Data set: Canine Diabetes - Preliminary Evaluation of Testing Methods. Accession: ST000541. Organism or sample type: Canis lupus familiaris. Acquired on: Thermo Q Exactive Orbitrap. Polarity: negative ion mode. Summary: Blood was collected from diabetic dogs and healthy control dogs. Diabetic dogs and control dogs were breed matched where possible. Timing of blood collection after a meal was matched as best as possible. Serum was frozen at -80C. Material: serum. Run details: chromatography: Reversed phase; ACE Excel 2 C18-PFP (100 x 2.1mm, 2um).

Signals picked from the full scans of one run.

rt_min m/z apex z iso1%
0.79 247.0071 5.0e5 - -
0.79 154.9188 4.5e5 - -
0.79 193.8155 2.5e5 - -
0.79 293.0493 2.1e5 - -
0.79 313.0229 1.4e5 - -
0.79 74.0241 1.3e5 - -
0.79 294.0368 1.3e5 - -
0.79 84.0087 1.2e5 - -
0.79 158.8467 1.2e5 - -
0.79 241.7577 1.0e5 - -
0.79 206.9023 9.5e4 - -
0.79 132.9465 9.3e4 - -
0.79 196.8111 9.0e4 - -
0.79 356.1189 7.0e4 - -
0.80 266.9810 4.7e5 - -
0.80 166.0287 1.7e5 - -
0.80 118.9519 1.2e5 - -
0.80 238.9608 1.0e5 - -
0.80 190.8962 1.0e5 - -
0.80 333.0593 1.0e5 - -
0.80 202.9693 8.3e4 - -
0.80 254.9788 7.7e4 - -
0.80 181.0609 6.8e4 - -
0.80 188.0315 2.9e5 - -
0.80 250.9715 1.4e5 - -
0.80 134.0127 1.4e5 - -
0.80 253.0495 1.4e5 - -
0.80 397.1096 1.3e5 - -
0.80 272.9537 1.1e5 - -
0.80 368.0505 1.1e5 - -
0.80 76.9584 8.0e4 - -
0.80 370.0474 7.3e4 - -
0.80 267.9656 7.3e4 - -
0.80 252.9689 7.1e4 - -
0.80 293.0738 2.1e5 - -
0.80 111.0198 1.7e5 - -
0.80 702.2934 1.2e5 - -
0.80 154.9281 1.0e5 - -
0.80 236.9627 9.8e4 - -
0.80 351.0572 8.9e4 - -
0.80 332.1323 8.4e4 - -
0.81 102.0557 3.3e5 - -
0.81 308.0986 3.1e5 1 8
0.81 112.0153 1.6e5 - -
0.81 89.0110 1.6e5 - -
0.81 485.1300 1.4e5 - -
0.81 119.9472 1.3e5 - -
0.81 140.0100 2.5e5 - -
0.81 156.0296 1.5e5 - -
0.81 155.0215 1.2e5 - -
0.81 153.9980 1.2e5 - -
0.81 283.1048 9.1e4 - -
0.81 355.0883 8.8e4 - -
0.81 487.1279 8.3e4 - -
0.81 468.1360 7.6e4 - -
0.81 296.0619 2.1e5 - -
0.81 544.2510 1.5e5 - -
0.81 427.1717 1.1e5 - -
0.81 216.9923 8.9e4 - -
0.81 312.0893 8.3e4 - -
0.81 243.0177 7.7e4 - -
0.82 97.0040 6.1e5 - -
0.82 214.9958 2.6e5 - -
0.82 244.9848 1.2e5 - -
0.82 299.0984 9.1e4 - -
0.82 165.0337 2.0e5 - -
0.82 336.1411 8.4e4 - -
0.82 200.0340 7.4e4 - -
0.82 176.0426 4.1e5 - -
0.82 148.0252 1.2e5 - -
0.82 307.0846 1.1e5 - -
0.82 242.9871 9.6e4 - -
0.82 221.0301 9.1e4 - -
0.82 170.8710 8.9e4 - -
0.82 159.0772 8.5e4 - -
0.82 310.0773 8.1e4 - -
0.82 130.0227 7.2e4 - -
0.82 140.9126 7.1e4 - -
0.83 174.0458 5.6e5 - -
0.83 253.0569 4.8e5 1 11
0.83 214.0388 2.7e5 - -
0.83 205.0352 1.4e5 - -
0.83 319.0283 1.1e5 - -
0.83 235.0464 9.9e4 - -
0.83 186.0715 8.8e4 - -
0.83 180.8995 8.6e4 - -
0.83 175.0722 8.4e4 - -
0.83 172.9702 7.1e4 - -
0.83 178.0397 6.8e4 - -
0.83 184.0745 2.5e5 - -
0.83 188.0565 9.5e4 - -
0.83 168.0336 9.3e4 - -
0.83 228.0644 8.7e4 - -
0.83 228.0547 7.2e4 - -
0.83 92.0251 6.8e4 - -
0.83 338.0776 4.0e5 1 14
0.83 84.9507 3.4e5 - -
0.83 163.0613 2.6e5 - -
0.83 176.0200 2.0e5 - -
0.83 194.1031 1.8e5 - -
